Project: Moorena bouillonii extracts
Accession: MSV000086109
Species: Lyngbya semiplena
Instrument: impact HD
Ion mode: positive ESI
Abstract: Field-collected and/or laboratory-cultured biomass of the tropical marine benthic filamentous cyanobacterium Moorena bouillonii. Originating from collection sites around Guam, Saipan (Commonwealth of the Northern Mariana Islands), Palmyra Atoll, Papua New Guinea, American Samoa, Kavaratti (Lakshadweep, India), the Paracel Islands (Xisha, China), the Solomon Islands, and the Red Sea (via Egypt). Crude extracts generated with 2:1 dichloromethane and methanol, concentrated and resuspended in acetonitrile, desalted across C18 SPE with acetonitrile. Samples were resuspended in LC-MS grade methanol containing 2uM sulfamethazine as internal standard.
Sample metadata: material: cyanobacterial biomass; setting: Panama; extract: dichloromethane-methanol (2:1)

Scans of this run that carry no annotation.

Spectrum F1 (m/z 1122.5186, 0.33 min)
#mz	I(rel)
150.068	20
195.094	8
215.102	8
223.095	10
243.098	34
306.131	12
326.140	7
380.171	12
380.217	8
381.179	15
389.181	7
408.207	33
420.185	66
421.190	13
491.205	10
501.212	7
503.224	15
504.233	6
547.252	6
557.739	8
566.277	7
568.233	7
569.740	12
570.243	7
574.284	11
660.299	9
965.443	171
966.445	103
967.447	30
968.459	9
1083.526	14
1084.542	13
1104.511	14
1105.523	8
1110.554	22
1122.518	999

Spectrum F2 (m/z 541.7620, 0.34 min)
#mz	I(rel)
112.048	757
114.065	114
120.054	122
140.047	756
142.062	115
150.068	999
151.072	136
158.070	82
167.062	98
170.076	452
187.102	119
195.094	303
213.107	208
215.102	456
220.115	157
223.091	420
224.093	90
243.097	256
250.109	101
295.153	223
296.156	89
298.145	88
306.134	241
308.118	125
352.178	170
360.680	75
363.159	96
380.174	312
381.174	86
389.176	501
391.191	126
407.186	144
439.220	111
539.217	83
539.251	85
539.284	90

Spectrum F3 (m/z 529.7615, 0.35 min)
#mz	I(rel)
114.027	112
114.064	339
120.054	214
142.062	275
150.068	999
151.073	169
167.060	200
169.077	251
170.076	686
179.062	103
187.089	249
197.072	248
197.112	195
215.101	517
220.118	146
243.097	120
250.105	197
268.114	93
280.118	212
284.144	99
295.155	241
298.139	256
308.114	108
356.176	302
361.687	135
363.159	627
364.168	127
381.169	242
391.191	218
397.195	175
409.197	109
413.222	96
427.216	138
480.244	167
498.265	94
527.243	251

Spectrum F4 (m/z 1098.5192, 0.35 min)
#mz	I(rel)
140.046	76
150.068	144
195.095	66
215.101	95
223.089	50
243.099	182
244.101	31
306.133	61
307.138	27
324.146	32
352.177	32
380.173	208
381.173	29
382.187	26
386.205	34
389.175	52
391.191	26
409.208	40
420.185	415
421.190	94
503.229	76
546.259	85
583.759	75
584.258	55
592.248	27
663.336	24
841.425	28
939.424	62
940.435	43
967.459	133
968.461	65
1082.524	121
1083.531	72
1084.556	30
1086.563	41
1098.520	999

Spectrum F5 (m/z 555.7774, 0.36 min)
#mz	I(rel)
70.031	192
112.048	571
120.054	187
140.047	572
140.083	742
150.068	999
151.071	102
158.073	89
168.081	613
170.076	395
186.093	171
187.103	141
195.094	194
215.101	594
220.117	171
223.091	288
223.128	97
241.140	116
243.098	239
251.124	99
295.154	190
298.144	116
306.134	220
308.118	132
334.167	108
380.210	141
389.175	472
390.180	101
407.187	135
408.206	401
409.208	85
417.207	213
418.215	117
423.219	89
453.237	152
453.739	85

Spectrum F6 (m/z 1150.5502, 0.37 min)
#mz	I(rel)
168.080	5
408.207	11
409.211	8
420.187	13
421.189	8
491.202	11
491.705	7
505.218	6
583.758	43
584.259	27
584.761	10
591.745	6
965.443	96
966.447	48
967.450	13
993.474	65
994.479	37
995.478	9
1111.559	16
1112.562	11
1132.541	10
1133.545	7
1150.550	999

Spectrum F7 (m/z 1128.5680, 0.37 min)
#mz	I(rel)
112.048	53
140.047	129
140.083	101
150.068	271
168.081	289
195.094	118
215.101	154
223.092	107
223.128	52
241.140	77
243.098	418
244.101	66
251.125	57
306.134	141
326.141	99
334.168	87
380.211	166
389.176	122
408.207	885
409.210	210
417.208	61
420.186	999
421.189	274
422.192	48
503.226	216
504.229	78
574.286	295
575.290	98
691.369	61
703.345	82
868.453	89
1110.557	616
1111.560	408
1112.562	155
1126.548	219
1128.555	47

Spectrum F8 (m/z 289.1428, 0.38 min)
#mz	I(rel)
105.042	114
134.036	350
136.051	260
154.064	523
160.054	162
162.034	487
162.068	118
172.056	116
174.071	280
187.078	118
188.052	197
199.070	169
202.068	265
202.105	187
211.081	117
213.087	140
214.093	235
215.076	115
216.121	385
226.105	197
227.066	526
227.103	133
228.071	222
228.111	174
230.066	115
230.102	179
242.089	178
243.134	504
244.119	999
245.122	137
255.100	203
256.107	562
271.130	434
272.115	873
273.117	112
289.143	625

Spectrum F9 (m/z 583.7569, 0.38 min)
#mz	I(rel)
140.046	33
140.083	99
150.068	413
151.072	52
168.081	87
186.095	47
306.133	47
308.118	138
309.122	34
330.120	49
334.168	62
344.136	47
349.227	32
353.123	50
367.137	31
380.146	41
412.662	45
432.661	89
433.161	52
441.666	47
446.679	61
447.176	32
455.685	32
482.197	76
482.693	46
491.201	999
491.703	603
492.206	196
492.705	49
493.199	33
496.212	61
505.218	733
505.720	474
506.221	149
506.719	40
583.755	423

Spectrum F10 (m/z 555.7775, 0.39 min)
#mz	I(rel)
70.031	175
112.048	540
120.055	176
140.047	529
140.083	959
150.069	999
151.072	100
158.074	112
168.081	697
169.085	101
170.076	407
186.093	128
187.103	149
195.095	212
215.101	612
220.117	210
223.092	240
223.128	123
241.139	96
243.098	310
251.124	165
295.155	176
298.144	106
306.135	198
308.118	137
334.167	114
380.211	146
389.176	456
390.178	104
407.188	117
408.207	422
409.207	104
417.209	239
418.214	123
453.239	116
453.739	97

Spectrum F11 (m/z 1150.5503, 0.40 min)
#mz	I(rel)
168.082	7
408.205	11
409.211	10
420.186	17
421.191	7
583.759	20
584.259	15
584.759	6
965.441	84
966.445	47
967.451	12
993.475	90
994.479	54
995.483	17
1111.557	12
1112.562	15
1132.531	11
1133.549	8
1150.551	999

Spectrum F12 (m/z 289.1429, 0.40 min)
#mz	I(rel)
105.040	157
109.036	201
134.035	320
136.051	169
154.063	460
160.055	274
162.033	505
174.071	214
187.075	165
188.052	181
197.065	168
200.076	172
202.067	276
202.104	174
212.088	163
214.093	317
216.121	291
226.106	154
227.066	727
227.102	207
228.072	547
229.084	184
229.116	455
230.100	163
241.082	168
242.090	464
243.134	402
244.118	999
245.122	159
255.099	189
256.106	620
257.113	343
271.130	315
272.114	887
273.117	152
289.144	356

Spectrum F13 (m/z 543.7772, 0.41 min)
#mz	I(rel)
114.064	429
120.055	124
142.062	606
143.064	95
150.068	999
151.071	101
158.073	89
167.061	138
170.076	496
179.061	73
197.110	232
215.101	310
215.121	368
225.107	167
243.099	176
250.104	202
251.112	102
268.118	118
295.153	213
298.147	108
308.117	122
308.148	141
321.143	96
326.158	104
361.690	227
384.205	178
391.189	644
392.193	124
406.216	99
406.716	72
409.201	219
410.206	87
425.236	131
441.237	103
441.740	75
508.272	84

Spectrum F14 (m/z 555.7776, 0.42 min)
#mz	I(rel)
70.030	90
112.048	385
114.063	97
120.054	205
140.046	310
140.084	791
141.086	86
142.060	86
150.069	999
151.071	125
158.075	112
168.080	749
170.075	389
174.107	109
187.104	143
195.096	147
213.106	101
215.102	531
220.118	170
223.092	211
241.140	99
243.099	184
250.103	97
251.120	152
281.091	86
295.152	184
298.145	126
306.133	161
308.116	157
334.167	105
389.175	324
408.207	306
409.208	105
417.207	229
418.210	97
553.297	100

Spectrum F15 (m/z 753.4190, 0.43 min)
#mz	I(rel)
313.142	6
384.181	12
385.186	5
391.212	5
393.219	6
395.233	12
396.233	6
399.156	6
435.255	6
497.267	9
507.253	18
508.260	5
639.348	52
640.353	19
641.355	5
649.332	19
753.418	999

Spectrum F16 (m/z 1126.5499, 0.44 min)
#mz	I(rel)
140.083	47
150.068	117
168.081	163
195.094	89
215.099	70
223.097	45
223.127	69
229.142	39
243.097	292
251.125	59
295.157	54
306.136	59
334.168	108
352.176	42
380.212	127
389.178	64
408.206	406
409.206	89
417.210	38
420.187	686
421.188	158
423.217	53
503.224	167
504.236	39
574.280	136
575.290	53
691.373	50
868.466	43
967.465	183
968.459	116
1110.557	201
1111.554	123
1112.571	56
1114.584	59
1124.575	39
1126.550	999

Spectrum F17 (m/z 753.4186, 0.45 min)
#mz	I(rel)
222.095	6
279.113	12
289.137	6
301.110	6
347.177	7
363.176	7
364.209	6
365.216	12
366.219	6
375.160	9
377.047	6
379.203	8
383.180	6
384.182	19
385.180	6
387.208	6
389.186	9
394.167	11
395.235	19
399.149	7
403.171	9
411.223	10
433.176	8
435.254	6
497.268	29
499.224	7
507.257	25
508.256	13
517.739	6
639.349	67
640.349	29
641.357	6
649.331	25
650.343	8
668.344	6
753.419	999

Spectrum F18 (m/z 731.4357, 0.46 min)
#mz	I(rel)
134.072	299
146.094	52
229.140	60
239.122	86
257.135	999
258.140	195
291.160	77
303.164	49
327.191	106
329.169	52
333.194	57
347.182	63
363.150	52
363.170	53
365.176	54
365.223	170
366.228	67
370.230	137
371.226	50
377.179	47
379.242	64
389.182	74
391.167	82
391.198	85
393.221	91
395.237	96
397.158	49
403.206	47
407.186	57
441.268	101
442.266	74
582.253	49
602.352	253
669.269	63
729.293	102
729.363	51

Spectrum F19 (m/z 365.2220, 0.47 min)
#mz	I(rel)
91.023	42
93.040	41
105.042	61
107.061	39
109.037	39
119.061	49
121.074	73
123.055	37
129.045	45
133.079	54
134.078	42
135.091	37
143.060	52
145.078	75
147.093	43
149.079	48
151.049	52
157.078	61
160.057	35
163.052	40
168.057	52
173.110	43
175.095	35
178.029	64
195.044	72
199.051	42
199.092	43
201.062	35
205.061	47
217.099	39
223.079	67
243.084	56
257.115	41
363.170	58
363.203	56
365.220	999

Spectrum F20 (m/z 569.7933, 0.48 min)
#mz	I(rel)
70.031	114
120.055	128
140.083	999
141.085	92
150.068	559
168.081	956
169.085	143
170.075	285
179.060	69
186.092	169
215.100	514
220.118	130
223.127	107
243.098	137
251.126	240
269.134	67
295.154	151
308.118	80
326.140	93
334.166	190
335.174	80
347.163	74
352.177	96
408.243	81
417.209	551
418.214	104
432.228	74
435.218	117
436.239	265
437.244	85
451.250	121
467.253	116
467.758	67
481.248	67
553.301	71
567.293	100

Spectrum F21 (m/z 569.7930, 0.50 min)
#mz	I(rel)
70.032	155
120.054	88
140.083	999
141.086	81
150.068	686
151.071	63
168.081	967
169.084	118
170.075	254
179.061	58
186.093	110
187.103	96
215.100	430
216.104	101
220.117	104
223.127	114
243.098	198
251.125	217
269.138	78
295.153	154
298.145	75
308.119	81
326.141	69
334.166	183
335.168	63
347.163	55
352.178	59
374.697	57
408.243	71
417.208	488
418.212	132
435.221	131
436.239	240
437.241	70
451.250	80
467.254	76

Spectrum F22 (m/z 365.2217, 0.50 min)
#mz	I(rel)
83.017	60
93.042	81
107.021	50
109.077	73
119.060	47
125.070	45
133.040	56
135.018	135
135.057	127
147.056	215
149.036	69
151.053	47
157.082	59
161.073	56
163.090	56
164.052	57
165.039	46
168.058	113
178.029	96
184.113	45
186.024	44
205.102	56
207.116	62
213.075	46
241.106	56
242.088	48
255.061	46
257.116	55
269.107	73
271.130	104
284.282	78
313.108	99
333.189	62
363.175	50
363.206	76
365.220	999

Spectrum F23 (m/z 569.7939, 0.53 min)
#mz	I(rel)
70.032	138
120.054	125
140.083	999
141.086	106
150.068	531
151.072	59
168.081	844
169.084	125
170.075	204
174.108	50
186.094	113
187.103	97
215.101	370
216.104	51
220.117	101
223.128	102
241.139	67
243.097	154
251.125	184
269.137	46
295.153	122
298.144	59
308.118	79
334.167	157
335.170	48
352.178	64
408.243	68
417.207	420
418.210	106
432.230	66
435.220	91
436.238	217
437.243	68
451.253	72
467.253	89
467.755	54

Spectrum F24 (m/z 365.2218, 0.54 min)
#mz	I(rel)
105.041	167
107.021	66
107.058	58
109.039	60
111.051	56
116.025	71
117.045	103
119.058	72
131.060	62
133.075	105
135.020	156
135.057	96
145.077	117
147.054	75
149.073	68
151.057	64
163.089	79
165.071	55
167.055	74
171.097	64
173.072	71
179.088	56
185.077	61
188.090	64
191.089	60
207.033	57
207.079	124
208.079	70
255.090	60
269.102	77
271.128	82
289.063	75
294.065	64
363.168	87
363.206	131
365.221	999

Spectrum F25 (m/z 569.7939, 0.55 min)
#mz	I(rel)
70.031	132
120.054	150
140.083	999
141.086	92
150.068	557
151.070	63
168.081	892
169.084	111
170.076	202
186.092	134
187.102	73
215.100	443
216.107	58
220.117	126
223.128	83
243.098	179
251.125	223
268.152	59
269.138	51
278.104	64
295.154	105
308.116	103
334.167	170
335.172	51
347.168	53
352.176	74
408.239	77
417.207	385
418.211	124
420.188	57
435.220	131
436.238	200
443.184	61
451.248	97
467.254	65
467.753	66

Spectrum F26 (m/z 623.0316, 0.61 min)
#mz	I(rel)
269.924	39
289.932	57
329.949	43
331.945	99
351.951	76
353.948	45
393.963	220
413.970	126
415.966	138
455.982	192
457.978	52
475.990	210
477.986	341
478.983	40
540.004	930
541.006	103
558.015	287
623.032	999

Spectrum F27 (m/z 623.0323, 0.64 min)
#mz	I(rel)
287.937	36
289.932	55
291.928	38
329.949	37
331.944	107
351.951	69
373.957	38
393.964	187
395.961	36
413.970	125
415.968	118
455.983	160
457.978	53
475.990	186
477.985	359
540.004	811
541.006	102
558.015	288
623.032	999

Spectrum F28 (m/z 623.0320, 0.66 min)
#mz	I(rel)
125.966	42
269.924	42
287.935	37
289.932	66
291.926	36
331.944	124
351.952	79
353.947	37
373.958	39
393.965	205
395.960	41
413.972	130
415.967	130
455.983	175
457.980	52
475.991	199
477.986	342
478.984	43
540.004	898
541.007	102
558.016	280
623.032	999

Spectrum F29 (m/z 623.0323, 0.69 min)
#mz	I(rel)
269.924	48
287.936	37
289.932	66
290.916	39
291.927	40
329.949	38
331.945	111
333.939	35
351.952	86
353.948	49
393.964	198
395.960	37
413.971	143
415.966	132
455.983	179
457.981	49
475.990	201
477.986	366
478.982	36
540.005	871
541.007	96
558.016	284
559.017	35
623.032	999

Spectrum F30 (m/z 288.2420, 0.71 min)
#mz	I(rel)
70.032	118
88.044	351
93.040	53
106.059	76
107.021	57
107.058	62
113.032	53
117.044	100
121.038	54
123.052	66
123.089	48
131.061	52
149.037	156
149.070	68
163.055	56
163.091	59
169.078	58
186.036	46
187.090	49
189.068	71
227.186	999
228.187	153
253.102	46

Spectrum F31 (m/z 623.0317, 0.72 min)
#mz	I(rel)
269.924	36
287.936	35
289.932	55
331.945	90
351.951	62
353.946	42
393.964	172
413.969	107
415.967	105
455.984	176
457.978	48
475.990	161
477.985	321
478.983	41
540.004	808
541.005	100
558.015	261
623.031	999

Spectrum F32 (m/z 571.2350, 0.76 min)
#mz	I(rel)
121.075	31
123.017	29
195.044	165
209.059	119
213.055	87
249.129	33
281.085	122
282.090	38
291.149	29
295.103	327
296.105	53
299.101	295
300.100	38
367.124	66
381.144	351
382.156	32
385.141	241
386.147	102
443.192	45
467.185	260
468.180	33
469.188	29
471.179	111
568.247	46
568.315	30
569.321	91
571.232	999

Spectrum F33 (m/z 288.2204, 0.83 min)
#mz	I(rel)
91.024	126
109.073	36
115.027	41
117.043	999
118.046	98
119.059	58
131.060	490
132.064	48
133.076	39
173.112	227
174.115	40
175.128	75
184.151	49
218.137	48
288.220	419

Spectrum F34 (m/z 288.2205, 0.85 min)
#mz	I(rel)
91.024	107
105.041	35
109.073	36
117.043	999
118.046	86
119.058	56
131.060	460
132.064	37
133.078	41
173.112	182
175.128	40
184.150	49
218.136	33
288.220	388

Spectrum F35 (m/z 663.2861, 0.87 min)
#mz	I(rel)
328.214	114
329.217	36
511.269	166
512.268	63
525.285	80
541.279	999
542.283	419
543.286	70
552.263	33
555.264	52
555.292	49
556.296	38
566.288	47
567.294	69
569.275	133
570.266	46
583.292	256
584.298	912
585.300	344
586.305	68
633.274	37
663.286	711

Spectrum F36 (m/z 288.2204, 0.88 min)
#mz	I(rel)
91.024	92
105.041	50
109.072	42
117.043	999
118.047	88
119.058	84
131.060	418
132.064	54
133.075	62
173.111	174
175.127	65
184.151	40
200.126	30
218.136	37
288.221	353

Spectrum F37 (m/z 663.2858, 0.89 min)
#mz	I(rel)
328.214	78
493.258	34
511.266	108
525.282	80
541.280	999
542.283	330
543.286	46
555.292	79
556.292	49
567.295	63
568.296	38
569.273	116
570.281	54
583.292	243
584.299	866
585.302	328
586.306	65
633.265	36
663.285	735

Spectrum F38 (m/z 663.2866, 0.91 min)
#mz	I(rel)
135.055	77
209.100	74
285.159	31
331.181	36
493.256	59
511.270	147
512.273	73
525.276	35
526.288	43
541.278	971
542.282	350
543.286	77
553.290	35
555.261	49
555.294	57
556.307	39
566.287	38
567.295	81
569.276	111
570.274	68
583.290	215
584.298	999
585.301	336
586.302	73
633.281	45
663.285	854

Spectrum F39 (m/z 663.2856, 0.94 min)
#mz	I(rel)
135.056	34
437.188	36
511.268	140
512.272	44
525.284	75
526.287	50
541.279	999
542.282	415
543.284	79
554.288	33
555.293	72
556.295	38
566.291	38
567.298	78
569.275	140
570.279	71
583.290	228
584.298	944
585.303	390
586.301	84
663.286	732

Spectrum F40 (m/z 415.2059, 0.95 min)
#mz	I(rel)
105.041	30
107.058	91
119.059	999
120.063	135
133.040	33
135.056	160
